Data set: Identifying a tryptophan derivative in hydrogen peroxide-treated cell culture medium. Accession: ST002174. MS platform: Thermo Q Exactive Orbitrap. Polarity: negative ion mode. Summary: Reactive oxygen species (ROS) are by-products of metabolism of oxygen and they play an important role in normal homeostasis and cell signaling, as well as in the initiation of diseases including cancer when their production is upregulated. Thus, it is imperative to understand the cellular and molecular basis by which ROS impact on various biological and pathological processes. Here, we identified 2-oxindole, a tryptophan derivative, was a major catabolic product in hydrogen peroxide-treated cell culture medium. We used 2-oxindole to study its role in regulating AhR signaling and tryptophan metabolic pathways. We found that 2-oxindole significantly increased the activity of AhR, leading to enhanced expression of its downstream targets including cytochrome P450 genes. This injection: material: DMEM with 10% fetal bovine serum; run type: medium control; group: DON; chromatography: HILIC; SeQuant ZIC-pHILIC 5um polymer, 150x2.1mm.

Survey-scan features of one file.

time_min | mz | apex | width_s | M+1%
13.73 | 148.9610 | 4.3e4 | 119 | 14
13.80 | 158.9432 | 2.0e4 | 32 | -
13.82 | 136.8622 | 1.8e4 | 18 | -
13.85 | 98.9657 | 6.3e4 | 33 | -
13.89 | 203.0556 | 1.7e4 | 21 | -
13.89 | 314.8897 | 1.6e4 | 32 | -
13.92 | 170.8325 | 6.0e4 | 8 | -
13.92 | 406.9027 | 5.5e4 | 17 | 22
13.92 | 256.9907 | 4.3e4 | 11 | -
13.92 | 168.8355 | 4.1e4 | 10 | -
13.92 | 172.8294 | 3.4e4 | 8 | -
13.92 | 199.0065 | 1.7e4 | 47 | -
13.94 | 145.0510 | 4.8e4 | 7 | -
13.94 | 131.0353 | 4.7e4 | 7 | -
13.94 | 121.0509 | 2.9e4 | 18 | -
13.94 | 139.0060 | 2.6e4 | 32 | -
13.94 | 135.9441 | 2.3e4 | 33 | -
13.94 | 91.0056 | 1.8e4 | 19 | -
13.94 | 99.0011 | 1.7e4 | 7 | -
13.96 | 128.9006 | 2.4e4 | 41 | -
13.98 | 194.9053 | 7.2e4 | 69 | -
13.98 | 179.9965 | 3.3e4 | 18 | -
14.01 | 260.8733 | 4.8e4 | 30 | -
14.01 | 93.0179 | 4.4e4 | 10 | -
14.01 | 224.9060 | 3.6e4 | 34 | -
14.01 | 236.9117 | 3.1e4 | 36 | -
14.01 | 97.0109 | 2.5e4 | 7 | -
14.01 | 126.9026 | 2.3e4 | 34 | -
14.01 | 274.8969 | 2.1e4 | 32 | -
14.03 | 158.9337 | 1.1e5 | 33 | -
14.03 | 254.9111 | 4.2e4 | 25 | -
14.03 | 350.8995 | 3.7e4 | 23 | -
14.05 | 168.9804 | 8.0e4 | 14 | -
14.05 | 349.9025 | 4.0e4 | 25 | 16
14.05 | 174.9462 | 3.9e4 | 48 | -
14.05 | 426.8803 | 3.4e4 | 22 | 20
14.05 | 265.1479 | 1.8e4 | 32 | -
14.08 | 96.9416 | 1.6e5 | 10 | -
14.08 | 271.9250 | 8.2e4 | 25 | 26
14.08 | 330.8923 | 7.9e4 | 22 | 16
14.08 | 191.0191 | 1.8e4 | 26 | -
14.10 | 253.9142 | 4.9e4 | 25 | -
14.10 | 612.1432 | 3.1e4 | 18 | -
14.12 | 621.1802 | 2.5e4 | 18 | -
14.12 | 613.1401 | 2.1e4 | 16 | -
14.15 | 310.0856 | 1.9e4 | 14 | -
14.17 | 611.1460 | 2.1e4 | 17 | -
14.17 | 120.9713 | 1.7e4 | 113 | -
14.19 | 94.9961 | 4.8e4 | 7 | -
14.19 | 305.5672 | 2.2e4 | 18 | -
14.21 | 272.9219 | 8.2e4 | 23 | -
14.21 | 194.9362 | 4.2e4 | 19 | -
14.21 | 216.9185 | 3.4e4 | 32 | -
14.21 | 158.0086 | 2.4e4 | 19 | -
14.21 | 258.8819 | 1.9e4 | 34 | -
14.24 | 374.8994 | 3.5e4 | 26 | 26
14.24 | 214.9169 | 2.1e4 | 33 | -
14.26 | 96.9768 | 6.3e4 | 5 | -
14.26 | 93.0178 | 5.1e4 | 12 | -
14.26 | 122.0349 | 3.8e4 | 18 | -
14.26 | 130.0400 | 2.4e4 | 17 | -
14.26 | 159.0668 | 2.1e4 | 15 | -
14.26 | 175.0618 | 2.0e4 | 10 | -
14.26 | 90.0087 | 1.9e4 | 13 | -
14.28 | 192.9095 | 5.3e4 | 35 | -
14.28 | 192.9473 | 2.4e4 | 26 | -
14.28 | 272.9146 | 1.6e4 | 22 | -
14.31 | 98.9656 | 5.1e4 | 8 | -
14.31 | 262.9533 | 3.2e4 | 8 | -
14.31 | 157.0512 | 2.1e4 | 14 | -
14.33 | 288.9498 | 1.2e5 | 10 | -
14.33 | 200.9857 | 8.4e4 | 13 | -
14.33 | 210.9719 | 7.8e4 | 10 | -
14.33 | 366.9273 | 2.6e4 | 10 | -
14.33 | 209.9755 | 2.3e4 | 7 | -
14.33 | 287.9533 | 2.3e4 | 11 | -
14.33 | 452.8769 | 2.2e4 | 25 | -
14.35 | 238.8912 | 1.0e5 | 29 | -
14.35 | 238.8786 | 4.0e4 | 29 | -
14.35 | 218.9440 | 3.5e4 | 26 | -
14.35 | 296.9217 | 3.4e4 | 26 | -
14.35 | 358.8411 | 3.1e4 | 18 | -
14.35 | 270.9389 | 2.3e4 | 9 | -
14.35 | 356.8888 | 2.2e4 | 26 | -
14.35 | 208.9367 | 2.0e4 | 5 | -
14.35 | 176.9410 | 2.0e4 | 33 | -
14.35 | 264.9425 | 1.7e4 | 8 | -
14.35 | 136.8621 | 1.7e4 | 8 | -
14.37 | 254.8562 | 4.2e4 | 26 | -
14.37 | 352.8242 | 3.4e4 | 10 | -
14.37 | 336.8467 | 2.6e4 | 11 | -
14.37 | 91.0365 | 2.4e4 | 12 | -
14.37 | 68.0130 | 2.2e4 | 17 | -
14.37 | 254.9037 | 2.2e4 | 39 | -
14.37 | 472.7737 | 1.9e4 | 4 | -
14.37 | 456.7965 | 1.8e4 | 6 | -
14.37 | 358.8287 | 1.8e4 | 10 | -
14.40 | 105.9349 | 1.6e5 | 209 | -
14.40 | 456.8088 | 5.8e4 | 12 | -
14.40 | 434.8143 | 5.7e4 | 22 | -
14.40 | 338.8548 | 3.3e4 | 17 | -
14.40 | 156.9259 | 2.7e4 | 33 | -
14.40 | 196.8845 | 1.9e4 | 11 | -
14.42 | 450.7918 | 5.2e4 | 22 | -
14.42 | 294.8866 | 2.9e4 | 26 | -
14.42 | 298.9536 | 1.7e4 | 6 | -
14.44 | 434.8265 | 8.5e4 | 21 | -
14.44 | 412.8446 | 7.2e4 | 17 | -
14.44 | 98.9654 | 5.8e4 | 7 | -
14.44 | 227.2340 | 2.2e4 | 10 | -
14.44 | 436.8107 | 2.1e4 | 20 | -
14.47 | 314.8647 | 1.7e5 | 20 | 16
14.47 | 218.9048 | 1.1e5 | 25 | -
14.47 | 198.9184 | 6.5e4 | 20 | -
14.47 | 136.9516 | 5.2e4 | 25 | -
14.47 | 194.7791 | 4.2e4 | 8 | -
14.47 | 196.8717 | 2.6e4 | 20 | -
14.47 | 150.9697 | 1.9e4 | 12 | -
14.47 | 310.0857 | 1.8e4 | 8 | -
14.49 | 180.9417 | 5.0e4 | 28 | -
14.49 | 138.9364 | 3.9e4 | 7 | -
14.49 | 156.9383 | 3.7e4 | 18 | -
14.49 | 212.8343 | 3.5e4 | 118 | -
14.49 | 412.8321 | 2.6e4 | 16 | -
14.49 | 157.1310 | 2.1e4 | 16 | -
14.49 | 176.8834 | 1.9e4 | 19 | -
14.49 | 279.0558 | 1.9e4 | 14 | -
14.49 | 100.5636 | 1.9e4 | 19 | -
14.51 | 97.9631 | 1.3e5 | 13 | -
14.51 | 79.9562 | 1.0e5 | 16 | -
14.51 | 216.8965 | 9.5e4 | 24 | -
14.51 | 91.0390 | 9.4e4 | 63 | -
14.51 | 178.9120 | 5.2e4 | 13 | -
14.51 | 100.9590 | 4.8e4 | 13 | -
14.51 | 98.9368 | 4.5e4 | 12 | -
14.51 | 272.9049 | 4.5e4 | 20 | -
14.51 | 137.9398 | 4.1e4 | 21 | -
14.51 | 332.8378 | 3.4e4 | 17 | -
14.51 | 196.9727 | 2.9e4 | 17 | -
14.51 | 235.1700 | 2.9e4 | 26 | -
14.51 | 97.2216 | 2.7e4 | 13 | -
14.51 | 197.9218 | 2.5e4 | 17 | -
14.51 | 353.5436 | 2.4e4 | 17 | -
14.51 | 428.8097 | 2.2e4 | 19 | -
14.51 | 186.9999 | 2.2e4 | 10 | -
14.51 | 185.1110 | 2.0e4 | 26 | -
14.51 | 406.0162 | 2.0e4 | 8 | -
14.51 | 414.8211 | 1.7e4 | 14 | -
14.53 | 198.9268 | 5.9e4 | 19 | -
14.53 | 134.9150 | 5.1e4 | 28 | -
14.53 | 256.8902 | 4.3e4 | 17 | -
14.53 | 308.0481 | 3.7e4 | 13 | -
14.53 | 218.9132 | 3.7e4 | 18 | -
14.53 | 255.8937 | 3.3e4 | 13 | -
14.53 | 96.6969 | 3.1e4 | 8 | -
14.53 | 390.8624 | 3.1e4 | 9 | -
14.53 | 628.5122 | 2.9e4 | 10 | -
14.53 | 294.8908 | 2.8e4 | 13 | -
14.53 | 196.8734 | 2.3e4 | 16 | -
14.53 | 217.9083 | 2.3e4 | 22 | -
14.53 | 461.7704 | 2.3e4 | 21 | -
14.53 | 95.9511 | 2.3e4 | 16 | -
14.53 | 186.9987 | 2.0e4 | 20 | -
14.53 | 505.8572 | 2.0e4 | 12 | -
14.53 | 226.2666 | 2.0e4 | 12 | -
14.53 | 374.8438 | 1.7e4 | 15 | -
14.53 | 198.9214 | 1.7e4 | 13 | -
14.53 | 157.1293 | 1.6e4 | 22 | -
14.55 | 232.8741 | 1.1e5 | 24 | -
14.55 | 232.8831 | 8.1e4 | 25 | -
14.55 | 98.9725 | 6.2e4 | 14 | -
14.55 | 120.9368 | 4.0e4 | 33 | -
14.55 | 186.9971 | 2.8e4 | 15 | -
14.55 | 461.7659 | 2.7e4 | 19 | -
14.55 | 279.3426 | 2.5e4 | 17 | -
14.55 | 353.5392 | 2.3e4 | 14 | -
14.55 | 122.9924 | 2.2e4 | 37 | -
14.55 | 218.8851 | 2.1e4 | 14 | -
14.55 | 96.6949 | 2.1e4 | 16 | -
14.55 | 97.2235 | 2.0e4 | 17 | -
14.55 | 136.0506 | 1.8e4 | 13 | -
14.58 | 905.0628 | 2.9e4 | 16 | -
14.58 | 226.2684 | 2.5e4 | 14 | -
14.58 | 575.2471 | 2.5e4 | 12 | -
14.58 | 185.1539 | 2.5e4 | 17 | -
14.58 | 628.5249 | 2.2e4 | 13 | -
14.58 | 133.8870 | 1.9e4 | 14 | -
14.60 | 114.9352 | 1.6e5 | 249 | -
14.60 | 93.0179 | 5.8e4 | 26 | -
14.60 | 138.9366 | 3.3e4 | 11 | -
14.60 | 330.8510 | 3.1e4 | 22 | -
14.60 | 91.0051 | 2.3e4 | 19 | -
14.60 | 154.9124 | 1.8e4 | 21 | -
14.64 | 91.0389 | 8.2e4 | 14 | -
14.64 | 94.9963 | 4.4e4 | 18 | -
14.64 | 352.8331 | 2.8e4 | 26 | -
14.64 | 91.0368 | 2.8e4 | 42 | -
14.64 | 290.9678 | 2.5e4 | 9 | -
14.64 | 227.2232 | 2.3e4 | 7 | -
14.64 | 113.0597 | 1.9e4 | 8 | -
14.64 | 450.8011 | 1.9e4 | 10 | -
14.64 | 452.7872 | 1.8e4 | 10 | -
14.66 | 118.9422 | 3.9e4 | 33 | -
14.66 | 96.9834 | 2.8e4 | 18 | -
14.66 | 259.8394 | 2.3e4 | 21 | -
14.68 | 175.9362 | 8.6e4 | 32 | -
14.68 | 352.8243 | 3.0e4 | 9 | -
14.68 | 96.9246 | 2.5e4 | 15 | -
14.68 | 223.7981 | 1.9e4 | 71 | -
14.70 | 116.9335 | 6.7e4 | 841 | -
14.70 | 254.8562 | 3.6e4 | 10 | -
14.70 | 173.0083 | 3.5e4 | 14 | -
14.70 | 336.8468 | 2.8e4 | 7 | -
14.70 | 129.0182 | 1.9e4 | 13 | -
14.72 | 238.8911 | 8.7e4 | 11 | -
14.72 | 194.9772 | 5.7e4 | 6 | -
14.72 | 298.0273 | 3.5e4 | 13 | -
14.72 | 296.9216 | 3.4e4 | 8 | -
14.72 | 218.9440 | 3.0e4 | 8 | -
14.72 | 214.9170 | 2.5e4 | 54 | -
14.72 | 358.8412 | 2.4e4 | 10 | -
14.72 | 254.9910 | 2.1e4 | 11 | -
14.74 | 176.9319 | 6.2e4 | 53 | -
14.74 | 192.9094 | 5.0e4 | 108 | -
14.74 | 260.8733 | 4.3e4 | 23 | -
14.74 | 374.8993 | 3.3e4 | 9 | -
14.74 | 192.9473 | 2.5e4 | 10 | -
14.74 | 187.0241 | 2.3e4 | 10 | -
14.74 | 356.8887 | 2.0e4 | 10 | -
14.74 | 214.9294 | 1.8e4 | 17 | -
14.77 | 158.9337 | 1.2e5 | 55 | -
14.77 | 271.9249 | 6.5e4 | 8 | 23
14.77 | 253.9141 | 3.5e4 | 8 | -
14.77 | 216.9186 | 3.4e4 | 66 | -
14.77 | 254.9109 | 2.8e4 | 8 | -
14.77 | 191.0190 | 1.7e4 | 12 | -
14.77 | 426.8801 | 1.6e4 | 6 | -
14.79 | 272.9218 | 6.1e4 | 9 | -
14.79 | 330.8923 | 4.6e4 | 6 | -
14.81 | 122.0349 | 2.0e4 | 23 | -
14.81 | 163.0617 | 1.9e4 | 16 | -
14.81 | 145.0511 | 1.9e4 | 21 | -
14.81 | 148.0506 | 1.8e4 | 16 | -
14.81 | 288.9498 | 1.8e4 | 22 | -
14.81 | 131.0352 | 1.7e4 | 19 | -
14.81 | 134.8651 | 1.7e4 | 20 | -
14.83 | 133.0132 | 2.6e4 | 47 | -
14.83 | 189.0398 | 1.7e4 | 20 | -
14.83 | 99.0011 | 1.7e4 | 13 | -
14.85 | 132.8669 | 6.0e4 | 98 | -
14.85 | 91.0389 | 5.8e4 | 5 | -
14.85 | 236.9117 | 3.1e4 | 134 | -
14.85 | 147.0289 | 2.0e4 | 78 | -
14.87 | 94.9919 | 1.0e5 | 31 | -
14.87 | 94.9964 | 5.5e4 | 21 | -
14.87 | 175.0241 | 5.0e4 | 16 | -
14.87 | 154.0613 | 2.3e4 | 73 | -
14.90 | 170.9962 | 4.4e4 | 107 | -
14.90 | 134.8638 | 3.4e4 | 97 | -
14.90 | 166.9978 | 2.3e4 | 16 | -
14.92 | 78.9580 | 6.2e4 | 157 | -
14.92 | 163.0726 | 1.8e4 | 53 | -
14.94 | 174.9462 | 5.1e4 | 179 | -
14.94 | 139.0061 | 2.8e4 | 68 | -
14.94 | 274.8969 | 1.7e4 | 104 | -
14.94 | 172.9160 | 1.7e4 | 7 | -
14.96 | 91.0389 | 6.2e4 | 11 | -
14.96 | 224.9061 | 3.6e4 | 154 | -
14.96 | 126.9026 | 2.1e4 | 108 | -
14.96 | 136.8622 | 1.6e4 | 15 | -
14.98 | 93.0179 | 4.8e4 | 15 | -
14.98 | 128.9006 | 2.1e4 | 165 | -
14.98 | 622.9947 | 1.9e4 | 143 | -
15.01 | 114.9353 | 1.1e5 | 11 | -
15.05 | 93.0179 | 4.7e4 | 11 | -
15.07 | 118.9172 | 2.2e4 | 18 | -
15.10 | 336.8987 | 3.3e4 | 125 | -
15.10 | 238.9007 | 2.0e4 | 123 | -
15.14 | 116.9275 | 8.1e4 | 47 | -
15.14 | 152.9262 | 2.5e4 | 236 | -
15.17 | 98.9657 | 5.8e4 | 325 | -
15.21 | 174.9541 | 8.2e4 | 27 | -
15.21 | 91.0389 | 7.1e4 | 10 | -
15.21 | 170.8325 | 2.5e4 | 45 | -
15.21 | 172.9160 | 2.3e4 | 28 | -
15.30 | 174.9541 | 8.6e4 | 10 | -
15.30 | 210.9312 | 6.2e4 | 111 | -
15.30 | 216.9091 | 5.7e4 | 36 | -
15.30 | 94.9961 | 5.4e4 | 14 | -
15.33 | 258.8820 | 2.4e4 | 107 | -
15.35 | 91.0389 | 7.0e4 | 14 | -
15.37 | 107.0353 | 5.4e4 | 7 | -
15.37 | 92.0243 | 4.0e4 | 17 | -
15.40 | 93.0179 | 4.9e4 | 24 | -
15.40 | 188.9537 | 2.2e4 | 48 | -
15.40 | 91.0056 | 1.8e4 | 12 | -
15.42 | 286.9121 | 3.4e4 | 110 | -
15.46 | 208.9342 | 1.5e5 | 121 | -
15.46 | 94.9965 | 5.1e4 | 17 | -
15.53 | 91.0390 | 7.9e4 | 6 | -
15.53 | 158.9432 | 2.8e4 | 249 | -
15.56 | 114.9352 | 1.1e5 | 17 | -
15.56 | 94.9625 | 5.1e4 | 13 | -
15.56 | 94.9959 | 4.6e4 | 6 | -
15.56 | 91.0050 | 2.0e4 | 30 | -
15.63 | 91.0390 | 6.9e4 | 7 | -
15.63 | 114.9007 | 1.8e4 | 99 | -
15.70 | 174.9541 | 9.4e4 | 89 | -
15.70 | 196.9283 | 1.9e4 | 150 | -
15.72 | 205.8321 | 2.5e4 | 108 | -
15.74 | 387.0310 | 8.2e4 | 12 | -
15.77 | 386.0340 | 9.8e4 | 14 | 6
15.77 | 94.9961 | 5.4e4 | 8 | -
15.77 | 203.8339 | 2.8e4 | 143 | -
15.77 | 192.5124 | 2.0e4 | 11 | -
15.81 | 310.9022 | 4.2e4 | 286 | 23
15.81 | 96.9837 | 3.6e4 | 586 | -
15.86 | 91.0389 | 7.0e4 | 23 | -
15.90 | 234.8720 | 2.6e4 | 14 | -
15.90 | 292.8915 | 2.0e4 | 203 | -
15.90 | 242.8727 | 1.7e4 | 12 | -
15.93 | 240.8706 | 4.8e4 | 14 | -
15.93 | 238.8699 | 3.0e4 | 15 | -
15.93 | 237.8710 | 2.9e4 | 14 | -
16.02 | 93.0179 | 4.8e4 | 10 | -
16.09 | 93.0178 | 4.9e4 | 8 | -
16.09 | 194.9393 | 4.8e4 | 104 | -
16.09 | 91.0056 | 1.8e4 | 40 | -
16.16 | 94.9625 | 5.1e4 | 43 | -
16.18 | 233.9240 | 2.6e4 | 353 | -
16.21 | 91.0389 | 6.8e4 | 15 | -
16.27 | 93.0179 | 4.4e4 | 7 | -
16.32 | 298.9136 | 1.6e4 | 173 | -
16.34 | 172.9161 | 2.1e4 | 12 | -
16.37 | 216.9091 | 2.7e4 | 72 | -
16.50 | 109.0397 | 1.1e5 | 61 | -
16.50 | 150.0664 | 2.5e4 | 54 | -
16.50 | 108.0193 | 2.2e4 | 12 | -
16.50 | 177.0775 | 1.6e4 | 28 | -
16.53 | 145.0511 | 5.8e4 | 12 | -
16.53 | 91.0290 | 5.3e4 | 62 | -
16.53 | 136.0507 | 3.8e4 | 23 | -
16.53 | 148.0507 | 3.8e4 | 36 | -
16.53 | 120.0557 | 2.9e4 | 28 | -
16.53 | 110.0349 | 2.7e4 | 54 | -
16.53 | 186.0779 | 2.5e4 | 30 | -
16.53 | 192.9190 | 2.4e4 | 238 | -
16.53 | 97.0396 | 1.8e4 | 73 | -
16.53 | 175.0619 | 1.7e4 | 11 | -
16.55 | 93.0179 | 4.6e4 | 23 | -
16.55 | 95.0240 | 1.7e4 | 64 | -
16.57 | 90.0087 | 2.0e4 | 10 | -
16.60 | 258.9211 | 2.1e4 | 335 | -
16.60 | 172.9162 | 2.1e4 | 10 | -
16.60 | 176.9413 | 1.8e4 | 237 | -
16.69 | 136.9486 | 2.5e4 | 224 | -
16.73 | 94.9961 | 5.3e4 | 22 | -
16.73 | 194.9392 | 4.9e4 | 17 | -
16.76 | 83.0240 | 1.1e5 | 119 | -
16.80 | 149.0460 | 2.2e4 | 12 | -
16.80 | 68.0130 | 2.1e4 | 61 | -
16.87 | 209.0087 | 1.5e5 | 12 | 8
16.87 | 93.0179 | 5.1e4 | 19 | -
16.87 | 94.9631 | 5.0e4 | 22 | -
16.92 | 94.9965 | 5.4e4 | 15 | -
16.94 | 105.0447 | 2.5e4 | 54 | -
16.94 | 224.9156 | 1.6e4 | 229 | -
17.01 | 111.0553 | 1.7e4 | 67 | -
17.04 | 91.0389 | 8.3e4 | 71 | -
17.04 | 91.0054 | 2.1e4 | 14 | -
17.04 | 234.9322 | 1.8e4 | 304 | -
17.06 | 134.0350 | 2.5e4 | 28 | -
17.06 | 171.0671 | 2.2e4 | 8 | -
17.08 | 132.0557 | 6.1e4 | 29 | -
17.08 | 94.9625 | 5.2e4 | 24 | -
17.08 | 163.0617 | 5.2e4 | 14 | -
17.08 | 122.0349 | 4.6e4 | 53 | -
17.08 | 131.0353 | 4.4e4 | 7 | -
17.08 | 133.0510 | 3.7e4 | 8 | -
17.08 | 121.0509 | 3.2e4 | 53 | -
17.08 | 159.0669 | 2.4e4 | 7 | -
17.08 | 157.0513 | 2.2e4 | 12 | -
17.08 | 130.0400 | 2.0e4 | 7 | -
17.08 | 118.0400 | 1.9e4 | 28 | -
17.08 | 147.0667 | 1.9e4 | 14 | -
17.08 | 175.0618 | 1.8e4 | 14 | -
17.08 | 162.0665 | 1.6e4 | 26 | -
17.31 | 93.0178 | 5.1e4 | 11 | -
17.38 | 131.0816 | 8.2e4 | 29 | 8
17.50 | 172.9160 | 2.3e4 | 11 | -
17.57 | 114.9352 | 1.1e5 | 117 | -
17.57 | 107.0352 | 8.3e4 | 14 | -
17.57 | 94.9960 | 5.6e4 | 22 | -
17.57 | 132.0557 | 2.7e4 | 18 | -
17.57 | 276.9316 | 2.2e4 | 374 | -
17.59 | 148.0507 | 2.1e4 | 18 | -
17.59 | 122.0349 | 2.1e4 | 26 | -
17.59 | 131.0353 | 2.0e4 | 7 | -
17.59 | 216.9090 | 2.0e4 | 28 | -
17.59 | 121.0509 | 1.7e4 | 14 | -
